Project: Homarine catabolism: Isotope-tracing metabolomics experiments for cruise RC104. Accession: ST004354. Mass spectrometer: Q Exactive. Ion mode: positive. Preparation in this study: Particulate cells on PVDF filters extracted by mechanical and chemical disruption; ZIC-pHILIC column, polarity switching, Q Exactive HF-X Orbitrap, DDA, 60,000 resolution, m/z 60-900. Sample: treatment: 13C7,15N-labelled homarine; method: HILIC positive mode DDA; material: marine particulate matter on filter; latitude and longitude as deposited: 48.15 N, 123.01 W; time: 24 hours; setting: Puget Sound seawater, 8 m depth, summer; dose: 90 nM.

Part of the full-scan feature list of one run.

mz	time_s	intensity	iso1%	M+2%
101.108	650	5.3e4	-	-
259.129	651	4.0e4	18	-
124.006	651	3.5e4	-	-
256.165	651	9.0e3	-	-
197.201	651	7.2e3	-	-
155.010	652	1.8e4	-	-
178.014	652	1.8e4	-	-
112.076	652	1.5e4	-	-
219.960	652	8.7e3	-	-
873.574	652	7.1e3	-	-
166.050	652	7.0e3	-	-
128.071	654	2.2e4	-	-
250.068	654	1.8e4	-	-
186.054	654	1.1e4	-	-
189.123	654	9.8e3	-	-
177.125	655	1.4e4	-	-
201.011	655	1.2e4	-	-
82.053	655	1.0e4	-	-
88.040	655	9.0e3	-	-
86.084	656	3.3e4	-	-
173.059	656	2.3e4	-	-
326.031	656	1.7e4	-	-
264.084	656	1.5e4	-	-
325.035	656	1.1e4	-	-
172.153	656	1.1e4	-	-
292.115	658	7.4e4	-	-
269.039	658	6.2e4	-	-
170.958	658	4.1e4	-	-
102.068	658	1.5e4	-	-
149.082	658	1.2e4	-	-
291.021	658	1.1e4	-	-
213.094	658	8.5e3	-	-
554.556	658	8.1e3	-	-
103.071	659	6.0e4	-	-
150.079	659	4.6e4	-	-
160.073	659	3.8e4	-	-
150.086	659	3.5e4	-	-
166.089	659	3.4e4	-	-
112.095	659	3.2e4	-	-
248.124	659	2.6e4	-	-
121.088	659	1.6e4	-	-
128.082	659	1.6e4	-	-
163.073	659	1.4e4	-	-
186.971	659	1.4e4	-	-
208.170	659	8.7e3	-	-
269.027	659	8.4e3	-	-
158.559	659	7.9e3	-	-
166.083	660	5.3e4	-	-
121.081	660	2.5e4	-	-
130.086	660	2.5e4	-	-
102.074	660	1.8e4	-	-
185.987	660	1.5e4	-	-
149.076	660	1.3e4	-	-
257.124	660	1.1e4	-	-
195.010	660	1.0e4	-	-
175.084	660	9.9e3	-	-
134.100	660	8.8e3	-	-
133.968	660	7.8e3	-	-
123.055	660	7.8e3	-	-
60.058	662	4.9e4	-	-
103.077	662	4.9e4	-	-
115.958	662	4.5e4	-	-
141.066	662	3.7e4	-	-
165.080	662	2.8e4	-	-
152.983	662	2.7e4	-	-
171.097	662	2.4e4	-	-
165.086	662	2.3e4	-	-
179.102	662	2.2e4	-	-
117.955	662	2.1e4	-	-
176.992	662	1.6e4	-	-
198.004	662	1.4e4	-	-
129.102	662	1.4e4	-	-
181.986	662	1.3e4	-	-
183.983	662	1.2e4	-	-
187.984	662	1.2e4	-	-
305.004	662	1.1e4	-	-
156.042	662	9.1e3	-	-
98.072	662	8.6e3	-	-
120.078	662	7.5e3	-	-
89.060	662	7.4e3	-	-
190.050	662	7.0e3	-	-
253.141	663	7.6e4	-	-
192.087	663	1.7e4	-	-
211.075	663	1.2e4	-	-
106.042	663	1.0e4	-	-
96.069	663	8.2e3	-	-
251.933	663	8.1e3	-	-
288.941	663	6.9e3	-	-
250.128	664	6.8e4	13	-
278.140	664	5.9e4	-	-
168.961	664	5.4e4	-	-
174.995	664	5.0e4	-	-
81.045	664	3.9e4	-	-
114.055	664	2.7e4	-	-
356.118	664	2.6e4	-	-
180.105	664	2.2e4	-	-
151.131	664	1.7e4	-	-
184.112	664	1.3e4	-	-
240.142	664	1.2e4	-	-
96.045	664	1.1e4	-	-
